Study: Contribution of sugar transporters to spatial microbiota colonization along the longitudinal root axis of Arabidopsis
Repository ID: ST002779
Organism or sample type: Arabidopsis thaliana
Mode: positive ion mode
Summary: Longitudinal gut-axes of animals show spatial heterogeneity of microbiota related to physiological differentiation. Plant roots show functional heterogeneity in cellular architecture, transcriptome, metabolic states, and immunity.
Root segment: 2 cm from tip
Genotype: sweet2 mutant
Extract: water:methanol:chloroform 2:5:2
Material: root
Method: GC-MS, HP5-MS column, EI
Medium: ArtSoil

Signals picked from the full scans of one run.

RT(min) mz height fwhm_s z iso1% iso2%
14.28 226.0 2.0e3 2 - - -
14.28 304.1 1.9e3 2 - - -
14.28 378.1 1.9e3 2 - - -
14.28 259.0 1.9e3 3 - - -
14.28 265.0 1.7e3 2 - - -
14.28 242.0 1.6e3 2 - - -
14.29 231.1 1.4e4 2 - - -
14.29 247.1 8.5e3 2 1 27 -
14.29 191.0 7.5e3 3 - - -
14.29 205.1 6.8e3 3 - - -
14.29 116.0 6.8e3 2 - - -
14.29 172.1 6.6e3 2 - - -
14.29 176.0 6.4e3 2 - - -
14.29 214.1 4.2e3 2 - - -
14.29 258.1 4.1e3 2 - - -
14.29 232.0 4.0e3 2 - - -
14.29 288.1 3.9e3 2 - - -
14.29 332.1 3.6e3 2 - - -
14.29 113.0 3.6e3 2 - - -
14.29 230.0 3.5e3 2 - - -
14.29 244.1 3.4e3 2 - - -
14.29 200.0 3.4e3 2 - - -
14.29 102.0 3.0e3 3 - - -
14.29 216.0 3.0e3 2 - - -
14.29 135.0 2.9e3 4 - - -
14.29 145.0 2.7e3 2 - - -
14.29 99.0 2.6e3 2 - - -
14.29 406.1 2.5e3 2 1 38 15
14.29 177.0 2.0e3 2 - - -
14.29 201.0 2.0e3 2 - - -
14.29 206.0 1.9e3 3 - - -
14.29 192.0 1.8e3 3 - - -
14.29 289.1 1.7e3 2 - - -
14.29 274.0 1.6e3 2 - - -
14.29 260.0 1.6e3 2 - - -
14.29 143.0 9.5e3 2 - - -
14.29 257.1 4.3e3 2 - - -
14.29 118.0 2.5e3 3 - - -
14.29 256.0 2.3e3 3 - - -
14.29 144.0 2.2e3 2 - - -
